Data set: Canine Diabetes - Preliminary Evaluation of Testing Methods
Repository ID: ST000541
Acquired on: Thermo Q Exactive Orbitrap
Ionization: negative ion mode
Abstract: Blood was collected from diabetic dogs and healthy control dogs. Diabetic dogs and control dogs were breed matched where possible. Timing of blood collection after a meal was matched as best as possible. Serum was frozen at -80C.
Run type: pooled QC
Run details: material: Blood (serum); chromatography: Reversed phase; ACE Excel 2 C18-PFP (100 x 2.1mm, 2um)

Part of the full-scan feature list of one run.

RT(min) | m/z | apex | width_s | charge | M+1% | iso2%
11.61 | 88.988 | 2.7e5 | 5 | - | - | -
11.61 | 96.969 | 2.4e5 | 74 | - | - | -
11.61 | 136.052 | 1.9e5 | 14 | - | - | -
11.61 | 120.057 | 1.3e5 | 37 | - | - | -
11.61 | 148.052 | 9.9e4 | 12 | - | - | -
11.63 | 510.253 | 1.1e5 | 12 | 1 | 35 | -
11.64 | 255.160 | 6.1e5 | 2 | 1 | 15 | -
11.64 | 365.210 | 1.4e5 | 4 | - | - | -
11.66 | 279.124 | 5.7e5 | 2 | 1 | 15 | -
11.66 | 397.221 | 3.5e5 | 4 | 1 | 21 | 4
11.66 | 253.144 | 1.8e5 | 4 | 1 | 15 | -
11.68 | 481.281 | 4.1e5 | 2 | 1 | 28 | 5
11.69 | 329.198 | 5.8e5 | 2 | 1 | 21 | 3
11.70 | 373.223 | 1.6e5 | 3 | 1 | 23 | -
11.70 | 331.250 | 1.1e5 | 2 | 1 | 20 | -
11.71 | 369.173 | 1.4e5 | 4 | 1 | 24 | -
11.72 | 399.202 | 1.5e5 | 2 | 1 | 23 | -
11.73 | 223.061 | 2.3e5 | 3 | 1 | 13 | -
11.74 | 369.191 | 4.4e5 | 2 | 1 | 17 | -
11.74 | 337.179 | 1.7e5 | 2 | 1 | 20 | 33
11.76 | 491.187 | 1.5e5 | 2 | 1 | 27 | -
11.76 | 485.171 | 1.4e5 | 2 | 1 | 25 | -
11.76 | 437.196 | 1.0e5 | 2 | 1 | 21 | 33
11.77 | 201.150 | 2.5e5 | 2 | 1 | 13 | -
11.77 | 507.223 | 1.5e5 | 2 | 1 | 26 | -
11.77 | 215.165 | 1.3e5 | 2 | - | - | -
11.78 | 311.186 | 2.1e5 | 2 | 1 | 18 | -
11.78 | 213.113 | 1.2e5 | 3 | 1 | 14 | -
11.78 | 193.087 | 1.1e5 | 2 | 1 | 12 | -
11.79 | 399.202 | 2.3e5 | 2 | 1 | 24 | -
11.79 | 425.182 | 4.9e5 | 2 | 1 | 24 | 6
11.80 | 445.244 | 1.5e5 | 5 | 1 | 30 | 5
11.80 | 253.144 | 1.3e5 | 2 | 1 | 17 | -
11.81 | 325.202 | 1.2e5 | 2 | 1 | 21 | -
11.84 | 187.134 | 1.6e5 | 9 | 1 | 11 | -
11.84 | 257.176 | 1.1e5 | 3 | 1 | 16 | -
11.85 | 301.202 | 2.5e5 | 2 | 1 | 20 | -
11.85 | 287.223 | 2.4e5 | 2 | 1 | 20 | -
11.86 | 207.139 | 1.9e5 | 2 | 1 | 15 | -
11.86 | 311.223 | 9.8e4 | 2 | 1 | 20 | -
11.86 | 341.197 | 6.9e5 | 2 | 1 | 20 | 3
11.86 | 425.182 | 1.4e5 | 2 | 1 | 25 | -
11.87 | 347.161 | 1.2e5 | 2 | 1 | 21 | -
11.87 | 201.991 | 1.5e5 | 4 | 1 | 9 | 35
11.89 | 331.249 | 1.3e5 | 2 | 1 | 19 | -
11.90 | 307.155 | 9.9e4 | 3 | 1 | 24 | -
11.92 | 102.957 | 4.9e5 | 73 | - | - | -
11.93 | 401.218 | 2.6e5 | 2 | 1 | 26 | 3
11.94 | 373.223 | 1.1e5 | 2 | 1 | 23 | -
11.95 | 235.134 | 1.1e5 | 2 | 1 | 16 | -
11.95 | 197.082 | 1.0e5 | 2 | - | - | -
11.96 | 314.161 | 3.2e5 | 2 | 1 | 18 | -
11.96 | 240.088 | 1.7e5 | 2 | - | - | -
11.96 | 413.218 | 1.6e5 | 7 | 1 | 25 | -
11.98 | 309.074 | 4.1e5 | 2 | 1 | 19 | -
11.98 | 512.268 | 1.2e5 | 12 | - | - | -
11.98 | 88.988 | 1.9e5 | 3 | - | - | -
11.99 | 180.973 | 3.6e5 | 73 | - | - | -
12.00 | 257.176 | 2.4e5 | 2 | 1 | 18 | -
12.01 | 309.171 | 4.3e5 | 2 | 1 | 21 | -
12.01 | 434.220 | 2.5e5 | 2 | 1 | 25 | -
12.04 | 213.150 | 2.8e5 | 2 | 1 | 13 | -
12.04 | 196.025 | 9.9e4 | 62 | - | - | -
12.05 | 92.025 | 1.8e5 | 2 | - | - | -
12.06 | 343.212 | 3.5e5 | 2 | 1 | 19 | -
12.06 | 505.203 | 1.6e5 | 3 | - | - | -
12.06 | 499.186 | 1.3e5 | 3 | - | - | -
12.07 | 451.211 | 1.2e5 | 3 | 1 | 32 | 34
12.07 | 244.908 | 2.2e5 | 7 | 1 | 10 | -
12.09 | 92.025 | 2.2e5 | 18 | 1 | 5 | -
12.09 | 246.905 | 2.0e5 | 7 | - | - | -
12.10 | 341.197 | 1.5e5 | 2 | 1 | 21 | -
12.10 | 236.142 | 1.0e5 | 3 | 1 | 16 | -
12.11 | 185.097 | 1.9e5 | 2 | 1 | 13 | -
12.11 | 297.074 | 1.7e5 | 2 | 1 | 18 | -
12.11 | 229.087 | 1.3e5 | 2 | 1 | 16 | -
12.12 | 361.163 | 4.1e5 | 2 | 1 | 21 | -
12.12 | 329.152 | 1.7e5 | 2 | 1 | 18 | 28
12.12 | 236.106 | 1.4e5 | 2 | 1 | 12 | -
12.12 | 221.154 | 1.4e5 | 2 | 1 | 14 | -
12.14 | 588.330 | 1.3e5 | 9 | - | - | -
12.15 | 343.212 | 1.8e5 | 2 | 1 | 23 | -
12.16 | 269.176 | 1.3e5 | 2 | 1 | 16 | -
12.19 | 207.139 | 3.1e5 | 3 | 1 | 16 | -
12.19 | 248.960 | 1.7e5 | 73 | 1 | 6 | -
12.21 | 119.947 | 1.8e5 | 62 | - | - | -
12.22 | 227.129 | 3.0e5 | 2 | 1 | 15 | -
12.24 | 197.963 | 1.2e5 | 62 | - | - | -
12.25 | 129.976 | 2.5e5 | 63 | - | - | -
12.26 | 397.223 | 1.0e5 | 2 | 1 | 29 | -
12.27 | 437.291 | 1.1e5 | 2 | 1 | 29 | -
12.29 | 146.966 | 2.2e5 | 62 | - | - | -
12.31 | 441.249 | 3.2e5 | 2 | 1 | 25 | 5
12.32 | 415.234 | 1.2e5 | 2 | 1 | 24 | -
12.33 | 136.895 | 1.0e5 | 56 | - | - | -
12.33 | 435.296 | 3.2e5 | 2 | 1 | 25 | 6
12.34 | 425.268 | 1.0e5 | 3 | 1 | 24 | 37
12.35 | 500.278 | 1.4e5 | 3 | 1 | 27 | -
12.39 | 512.299 | 1.1e5 | 3 | 1 | 34 | -
12.39 | 391.285 | 1.6e5 | 2 | 1 | 25 | -
12.39 | 437.291 | 1.3e5 | 2 | 1 | 29 | -
12.40 | 179.071 | 1.5e5 | 3 | 1 | 9 | -
12.42 | 309.171 | 2.4e5 | 5 | 1 | 23 | -
12.42 | 277.181 | 9.8e4 | 2 | 1 | 19 | -
12.44 | 473.275 | 1.4e5 | 2 | 1 | 25 | -
12.48 | 271.191 | 1.1e5 | 2 | 1 | 15 | -
12.49 | 227.129 | 3.4e5 | 3 | 1 | 13 | -
12.51 | 309.171 | 4.1e5 | 2 | 1 | 19 | -
12.51 | 439.233 | 1.8e5 | 2 | 1 | 28 | -
12.51 | 488.238 | 9.9e4 | 4 | - | - | -
12.53 | 437.240 | 1.6e5 | 3 | 1 | 24 | -
12.53 | 225.150 | 1.1e5 | 2 | 1 | 13 | -
12.53 | 374.244 | 7.9e5 | 2 | 1 | 25 | 3
12.53 | 785.474 | 2.5e5 | 2 | 1 | 48 | 46
12.54 | 441.249 | 1.0e5 | 4 | 1 | 28 | -
12.55 | 586.315 | 1.1e5 | 2 | 1 | 37 | -
12.57 | 512.299 | 6.8e5 | 3 | 1 | 25 | 5
12.57 | 163.897 | 4.3e5 | 18 | - | - | -
12.57 | 119.908 | 3.0e5 | 18 | - | - | -
12.57 | 165.894 | 1.5e5 | 17 | - | - | -
12.57 | 121.905 | 1.0e5 | 17 | - | - | -
12.58 | 191.108 | 5.7e5 | 3 | 1 | 13 | -
12.58 | 92.025 | 2.1e5 | 19 | - | - | -
12.61 | 307.116 | 1.0e5 | 3 | 1 | 16 | -
12.64 | 146.966 | 2.0e5 | 25 | - | - | -
12.64 | 538.315 | 1.1e5 | 3 | 1 | 30 | -
12.65 | 119.947 | 1.8e5 | 33 | - | - | -
12.66 | 562.315 | 1.6e5 | 2 | 1 | 32 | -
12.66 | 276.022 | 1.5e5 | 2 | - | - | -
12.66 | 257.049 | 2.6e5 | 2 | 1 | 19 | -
12.66 | 286.051 | 2.1e5 | 2 | 1 | 22 | -
12.66 | 99.925 | 1.6e5 | 19 | - | - | -
12.68 | 586.315 | 3.1e5 | 2 | 1 | 30 | -
12.69 | 329.233 | 3.8e5 | 2 | 1 | 20 | 3
12.70 | 527.221 | 1.2e5 | 2 | 1 | 23 | -
12.70 | 543.190 | 3.3e5 | 2 | 1 | 31 | 56
12.70 | 412.966 | 7.1e5 | 6 | 1 | 8 | -
12.70 | 315.254 | 4.3e5 | 2 | 1 | 22 | 2
12.70 | 479.241 | 2.9e5 | 2 | 1 | 27 | 37
12.70 | 526.187 | 1.8e5 | 2 | 1 | 22 | -
12.70 | 909.519 | 1.5e5 | 2 | 1 | 59 | 16
12.71 | 368.976 | 3.4e5 | 6 | 1 | 8 | -
12.71 | 533.234 | 2.1e5 | 2 | 1 | 27 | -
12.71 | 343.995 | 1.1e5 | 167 | - | - | -
12.73 | 239.129 | 1.5e5 | 3 | 1 | 16 | -
12.73 | 562.315 | 1.3e5 | 2 | 1 | 29 | -
12.73 | 286.145 | 2.8e5 | 2 | 1 | 19 | -
12.77 | 361.163 | 6.2e5 | 2 | 1 | 19 | 3
12.77 | 393.101 | 1.7e5 | 2 | 1 | 29 | -
12.77 | 329.152 | 1.3e5 | 2 | 1 | 24 | 36
12.80 | 449.254 | 1.4e5 | 2 | 1 | 32 | -
12.80 | 313.078 | 3.9e5 | 2 | 1 | 27 | 17
12.80 | 538.315 | 7.2e5 | 3 | 1 | 28 | 6
12.88 | 92.025 | 2.1e5 | 32 | - | - | -
12.89 | 476.278 | 4.1e5 | 2 | 1 | 27 | 6
12.93 | 524.278 | 2.9e5 | 2 | 1 | 30 | 5
12.94 | 249.113 | 1.5e5 | 2 | 1 | 14 | -
12.95 | 263.165 | 1.3e5 | 2 | 1 | 16 | -
12.95 | 118.924 | 1.2e5 | 37 | - | - | -
12.95 | 383.241 | 3.7e5 | 2 | 1 | 19 | -
12.96 | 285.207 | 1.1e5 | 2 | 1 | 18 | -
12.96 | 351.231 | 1.4e5 | 2 | 1 | 26 | 33
12.98 | 501.307 | 2.7e5 | 3 | 1 | 27 | 6
12.98 | 112.999 | 1.5e5 | 16 | - | - | -
12.98 | 632.318 | 1.3e5 | 2 | 1 | 32 | -
12.99 | 295.155 | 2.6e5 | 2 | 1 | 19 | -
13.00 | 612.330 | 1.6e5 | 2 | 1 | 36 | -
13.04 | 457.281 | 5.2e5 | 2 | 1 | 29 | 4
13.05 | 500.278 | 6.5e5 | 2 | 1 | 26 | 5
13.05 | 524.278 | 2.8e5 | 2 | 1 | 30 | -
13.06 | 526.315 | 2.5e5 | 3 | 1 | 30 | -
13.07 | 231.021 | 7.4e5 | 2 | 1 | 13 | 31
13.07 | 385.046 | 1.4e5 | 2 | 1 | 22 | 38
13.11 | 612.330 | 3.8e5 | 3 | 1 | 33 | 9
13.12 | 656.318 | 1.4e5 | 3 | 1 | 45 | 9
13.13 | 632.318 | 5.0e5 | 3 | 1 | 33 | 8
13.13 | 119.907 | 4.5e5 | 57 | - | - | -
13.13 | 265.148 | 4.1e5 | 8 | - | - | -
13.13 | 554.302 | 3.4e5 | 3 | 1 | 33 | 36
13.13 | 636.261 | 2.8e5 | 3 | 1 | 41 | 14
13.13 | 504.305 | 9.9e4 | 3 | 1 | 28 | -
13.14 | 163.897 | 5.8e5 | 58 | - | - | -
13.14 | 165.894 | 2.2e5 | 36 | - | - | -
13.14 | 121.905 | 1.5e5 | 37 | - | - | -
13.18 | 224.093 | 2.6e5 | 3 | 1 | 14 | -
13.19 | 297.153 | 1.8e5 | 23 | - | - | -
13.21 | 146.966 | 1.3e5 | 23 | - | - | -
13.24 | 277.181 | 2.7e5 | 2 | 1 | 17 | -
13.27 | 313.238 | 1.1e5 | 3 | 1 | 19 | -
13.31 | 92.025 | 1.9e5 | 4 | - | - | -
13.31 | 179.056 | 2.2e5 | 1 | - | - | -
13.31 | 89.024 | 1.9e5 | 31 | - | - | -
13.33 | 590.346 | 1.4e5 | 3 | 1 | 35 | -
13.33 | 96.969 | 1.3e5 | 7 | - | - | -
13.34 | 614.346 | 1.0e5 | 2 | 1 | 40 | -
13.35 | 131.036 | 1.1e5 | 4 | - | - | -
13.37 | 612.261 | 1.5e5 | 3 | 1 | 36 | 11
13.38 | 471.296 | 3.6e5 | 2 | 1 | 26 | 5
13.38 | 608.318 | 1.9e5 | 3 | 1 | 29 | 8
13.38 | 530.302 | 1.3e5 | 3 | 1 | 28 | 33
13.39 | 269.131 | 1.6e5 | 44 | - | - | -
13.40 | 96.969 | 1.3e5 | 48 | - | - | -
13.45 | 452.278 | 4.6e5 | 3 | 1 | 27 | 5
13.47 | 590.346 | 4.7e5 | 3 | 1 | 35 | 8
13.50 | 99.925 | 2.7e5 | 51 | - | - | -
13.52 | 309.174 | 1.1e5 | 9 | 1 | 20 | -
13.54 | 345.132 | 1.3e5 | 2 | 1 | 23 | -
13.55 | 680.248 | 1.2e5 | 4 | - | - | -
13.56 | 530.302 | 7.5e5 | 4 | 1 | 27 | 32
13.56 | 688.261 | 1.4e5 | 4 | - | - | -
13.56 | 129.936 | 6.3e5 | 7 | - | - | -
13.56 | 480.304 | 2.2e5 | 3 | 1 | 28 | -
13.56 | 676.306 | 1.2e5 | 4 | 1 | 38 | -
13.57 | 147.927 | 1.1e5 | 10 | - | - | -
13.57 | 92.007 | 2.4e5 | 7 | - | - | -
13.59 | 529.338 | 4.7e5 | 2 | 1 | 33 | 7
13.59 | 566.346 | 4.2e5 | 3 | 1 | 34 | -
13.61 | 92.025 | 2.4e5 | 19 | - | - | -
13.63 | 112.999 | 1.5e5 | 25 | - | - | -
13.64 | 478.294 | 4.9e5 | 2 | 1 | 25 | -
13.64 | 92.007 | 2.3e5 | 205 | - | - | -
13.64 | 98.939 | 1.6e5 | 40 | - | - | -
13.65 | 99.925 | 2.5e5 | 8 | - | - | -
13.68 | 145.942 | 1.4e5 | 170 | - | - | -
13.68 | 92.025 | 2.3e5 | 4 | - | - | -
13.68 | 189.931 | 2.0e5 | 175 | - | - | -
13.72 | 89.024 | 1.5e5 | 82 | - | - | -
13.72 | 112.999 | 1.2e5 | 2 | - | - | -
13.74 | 311.168 | 3.8e5 | 29 | 1 | 20 | -
13.75 | 634.333 | 2.4e5 | 3 | 1 | 35 | 8
13.75 | 556.317 | 1.7e5 | 3 | 1 | 33 | 34
13.75 | 638.276 | 2.5e5 | 3 | 1 | 42 | 16
13.79 | 526.351 | 1.3e5 | 4 | 1 | 29 | -
13.79 | 112.999 | 1.3e5 | 3 | - | - | -
13.83 | 231.931 | 3.8e5 | 181 | - | - | -
13.83 | 92.025 | 2.5e5 | 7 | - | - | -
13.83 | 99.925 | 2.7e5 | 10 | - | - | -
13.86 | 98.939 | 1.7e5 | 12 | - | - | -
13.89 | 99.925 | 2.9e5 | 2 | - | - | -
13.90 | 165.041 | 5.6e5 | 3 | - | - | -
13.92 | 99.925 | 2.8e5 | 1 | - | - | -
13.92 | 187.942 | 1.0e5 | 141 | - | - | -
13.93 | 98.939 | 1.9e5 | 16 | - | - | -
13.94 | 112.999 | 1.2e5 | 29 | - | - | -
14.01 | 212.911 | 1.2e5 | 64 | - | - | -
14.03 | 102.933 | 1.8e5 | 122 | - | - | -
14.05 | 116.895 | 1.1e5 | 5 | - | - | -
14.07 | 824.545 | 1.5e5 | 90 | - | - | -
14.10 | 554.346 | 2.2e5 | 3 | 1 | 31 | -
14.11 | 671.401 | 1.2e5 | 2 | 1 | 47 | -
14.11 | 159.939 | 1.9e5 | 100 | - | - | -
14.13 | 299.259 | 1.2e5 | 3 | 1 | 22 | -
14.15 | 361.205 | 1.8e5 | 2 | 1 | 19 | -
14.15 | 120.996 | 1.0e5 | 2 | - | - | -
14.17 | 116.962 | 1.2e5 | 33 | - | - | -
14.18 | 99.925 | 2.9e5 | 16 | - | - | -
14.19 | 271.228 | 1.3e5 | 2 | 1 | 14 | -
14.21 | 116.962 | 1.2e5 | 2 | - | - | -
14.24 | 155.866 | 1.0e5 | 109 | - | - | -
14.24 | 153.868 | 1.5e5 | 95 | - | - | -
14.25 | 116.962 | 1.3e5 | 2 | - | - | -
14.25 | 299.259 | 2.9e5 | 2 | 1 | 21 | -
14.27 | 116.895 | 1.3e5 | 32 | - | - | -
14.27 | 199.851 | 1.2e5 | 62 | - | - | -
14.29 | 161.935 | 1.5e5 | 82 | - | - | -
14.31 | 98.939 | 2.1e5 | 13 | - | - | -
14.31 | 293.179 | 1.7e5 | 11 | 1 | 17 | -
14.32 | 325.184 | 3.0e5 | 31 | - | - | -
14.34 | 802.560 | 6.2e5 | 110 | 1 | 51 | -
14.34 | 299.259 | 2.3e5 | 2 | 1 | 21 | -
14.36 | 829.578 | 1.6e5 | 110 | - | - | -
14.37 | 116.962 | 1.3e5 | 3 | - | - | -
14.40 | 112.999 | 1.1e5 | 8 | - | - | -
14.41 | 92.025 | 3.6e5 | 46 | 1 | 3 | -
14.41 | 91.030 | 1.1e5 | 31 | - | - | -
14.44 | 99.925 | 3.0e5 | 20 | - | - | -
14.45 | 568.362 | 5.3e5 | 4 | 1 | 31 | 7
14.45 | 98.939 | 1.9e5 | 51 | - | - | -
14.48 | 480.309 | 4.9e5 | 3 | 1 | 28 | 7
14.52 | 112.999 | 1.1e5 | 4 | - | - | -
14.52 | 116.964 | 1.1e5 | 4 | - | - | -
14.54 | 169.834 | 1.1e5 | 74 | - | - | -
14.55 | 832.600 | 1.1e5 | 100 | 1 | 31 | -
14.57 | 99.925 | 3.0e5 | 6 | - | - | -
14.58 | 299.259 | 7.6e5 | 2 | 1 | 22 | 4
14.58 | 699.432 | 2.7e5 | 2 | 1 | 39 | 13
14.59 | 116.962 | 1.4e5 | 20 | - | - | -
14.60 | 826.560 | 5.4e5 | 111 | - | - | -
14.64 | 570.368 | 2.7e5 | 4 | - | - | -
14.64 | 636.349 | 2.5e5 | 4 | 1 | 33 | -
14.65 | 558.333 | 1.9e5 | 4 | 1 | 33 | 41
14.65 | 640.292 | 5.4e5 | 4 | 1 | 36 | 12
14.66 | 99.925 | 3.1e5 | 4 | - | - | -
14.68 | 116.895 | 1.4e5 | 62 | - | - | -
14.72 | 299.259 | 1.2e5 | 3 | 1 | 23 | -
14.74 | 827.564 | 2.7e5 | 113 | - | - | -
14.75 | 112.999 | 1.2e5 | 23 | - | - | -
14.81 | 240.060 | 1.3e5 | 3 | - | - | -
14.81 | 165.041 | 1.7e5 | 3 | - | - | -
14.82 | 239.059 | 7.6e5 | 3 | - | - | -
14.83 | 92.025 | 3.7e5 | 16 | - | - | -
14.85 | 123.056 | 1.0e5 | 18 | - | - | -
14.85 | 339.200 | 1.0e5 | 20 | - | - | -
14.86 | 853.580 | 3.6e5 | 105 | - | - | -
14.86 | 99.925 | 3.1e5 | 25 | - | - | -
14.88 | 852.576 | 6.5e5 | 114 | - | - | -
14.90 | 91.030 | 1.2e5 | 18 | - | - | -
14.91 | 109.041 | 5.3e5 | 37 | - | - | -
14.91 | 148.052 | 1.7e5 | 5 | - | - | -
14.91 | 138.067 | 1.0e5 | 10 | - | - | -
15.04 | 214.859 | 1.4e5 | 142 | - | - | -
15.08 | 856.600 | 4.6e5 | 166 | - | - | -
15.08 | 271.228 | 1.6e5 | 3 | 1 | 20 | -
15.13 | 857.604 | 1.3e5 | 105 | - | - | -
15.16 | 121.052 | 1.5e5 | 6 | - | - | -
15.16 | 116.964 | 1.3e5 | 18 | - | - | -
15.16 | 171.067 | 1.1e5 | 5 | - | - | -
15.18 | 99.925 | 3.0e5 | 9 | - | - | -
15.19 | 122.036 | 2.5e5 | 6 | - | - | -
15.19 | 186.078 | 9.9e4 | 5 | - | - | -
15.20 | 91.030 | 1.3e5 | 20 | - | - | -
15.24 | 98.939 | 1.7e5 | 2 | - | - | -
15.25 | 922.579 | 1.3e5 | 152 | - | - | -
15.26 | 116.964 | 1.2e5 | 5 | - | - | -
15.27 | 90.009 | 9.9e4 | 2 | - | - | -
15.29 | 926.522 | 2.7e5 | 152 | - | - | -
15.33 | 99.925 | 2.9e5 | 1 | - | - | -
15.33 | 927.525 | 1.7e5 | 149 | - | - | -
15.34 | 879.595 | 2.2e5 | 141 | - | - | -
15.35 | 99.925 | 3.0e5 | 9 | - | - | -
15.36 | 102.933 | 1.8e5 | 64 | - | - | -
15.37 | 116.964 | 1.3e5 | 8 | - | - | -
15.39 | 98.939 | 1.7e5 | 15 | - | - | -
15.39 | 844.560 | 1.1e5 | 87 | - | - | -
15.40 | 110.036 | 3.1e5 | 7 | 1 | 7 | 7
15.40 | 122.036 | 2.7e5 | 4 | - | - | -
15.40 | 136.051 | 2.5e5 | 5 | 1 | 8 | -
15.40 | 118.041 | 2.0e5 | 5 | - | - | -
15.40 | 90.009 | 1.5e5 | 3 | - | - | -
15.40 | 104.025 | 1.2e5 | 4 | - | - | -
15.40 | 186.078 | 1.0e5 | 5 | - | - | -
15.40 | 92.025 | 4.9e5 | 57 | - | - | -
15.40 | 91.030 | 1.4e5 | 24 | - | - | -
15.43 | 116.895 | 1.6e5 | 64 | - | - | -
15.43 | 116.962 | 1.6e5 | 68 | - | - | -
15.48 | 148.052 | 1.5e5 | 1 | - | - | -
15.48 | 159.067 | 1.1e5 | 1 | - | - | -
15.49 | 90.009 | 1.5e5 | 2 | - | - | -
15.49 | 99.925 | 2.8e5 | 2 | - | - | -
15.53 | 175.062 | 1.1e5 | 2 | - | - | -
15.55 | 878.592 | 4.0e5 | 141 | - | - | -
15.55 | 98.939 | 1.8e5 | 3 | - | - | -
15.55 | 116.964 | 9.9e4 | 2 | - | - | -
15.55 | 217.854 | 2.8e5 | 181 | - | - | -
15.59 | 112.999 | 9.8e4 | 6 | - | - | -
15.60 | 99.925 | 3.0e5 | 5 | - | - | -
15.61 | 102.933 | 1.8e5 | 3 | 1 | 6 | -
15.62 | 140.986 | 1.9e5 | 332 | - | - | -
15.62 | 116.964 | 1.2e5 | 7 | - | - | -
15.66 | 220.849 | 1.4e5 | 194 | - | - | -
15.67 | 581.140 | 1.0e5 | 3 | 1 | 53 | 41
15.67 | 239.059 | 6.6e5 | 3 | - | - | -
15.67 | 99.925 | 3.2e5 | 7 | - | - | -
15.67 | 313.078 | 3.1e5 | 4 | 1 | 29 | 16
15.67 | 240.060 | 1.2e5 | 4 | - | - | -
15.69 | 174.863 | 1.3e5 | 188 | - | - | -
15.69 | 102.933 | 1.8e5 | 8 | 1 | 5 | -
15.71 | 131.036 | 5.6e5 | 1 | 1 | 7 | 9
15.71 | 117.020 | 2.8e5 | 1 | - | - | -
15.71 | 132.057 | 2.7e5 | 1 | 1 | 7 | -
15.71 | 118.041 | 2.4e5 | 1 | - | - | -
15.71 | 147.067 | 1.4e5 | 1 | - | - | -
15.71 | 175.062 | 1.2e5 | 1 | - | - | -
15.71 | 184.063 | 1.2e5 | 1 | - | - | -
15.72 | 109.041 | 5.5e5 | 1 | 1 | 6 | 3
15.72 | 107.044 | 3.8e5 | 1 | - | - | -
15.72 | 122.036 | 3.2e5 | 1 | - | - | -
15.72 | 136.052 | 2.8e5 | 1 | - | - | -
15.72 | 133.052 | 2.3e5 | 1 | - | - | -
15.72 | 134.036 | 2.2e5 | 1 | 1 | 5 | -
15.72 | 148.052 | 1.9e5 | 1 | - | - | -
15.72 | 90.009 | 1.5e5 | 2 | - | - | -
15.72 | 186.078 | 1.5e5 | 1 | - | - | -
15.72 | 104.025 | 1.2e5 | 1 | - | - | -
15.72 | 172.063 | 1.1e5 | 1 | - | - | -
15.72 | 150.067 | 1.0e5 | 1 | - | - | -
15.74 | 327.233 | 2.9e5 | 2 | - | - | -
15.75 | 135.895 | 5.5e5 | 53 | - | - | -
15.77 | 132.900 | 2.1e5 | 55 | - | - | -
15.77 | 102.933 | 1.9e5 | 7 | 1 | 10 | -
15.78 | 137.892 | 1.7e5 | 42 | - | - | -
15.78 | 101.934 | 7.6e5 | 222 | 1 | 7 | 2
15.78 | 98.939 | 2.1e5 | 70 | - | - | -
15.79 | 218.853 | 4.1e5 | 194 | - | - | -
15.80 | 99.925 | 3.2e5 | 7 | - | - | -
15.84 | 99.925 | 3.0e5 | 1 | - | - | -
15.85 | 256.846 | 3.9e5 | 141 | - | - | -
15.85 | 107.036 | 6.6e5 | 45 | - | - | -
15.85 | 110.036 | 3.6e5 | 19 | - | - | -
15.85 | 205.966 | 2.8e5 | 23 | - | - | -
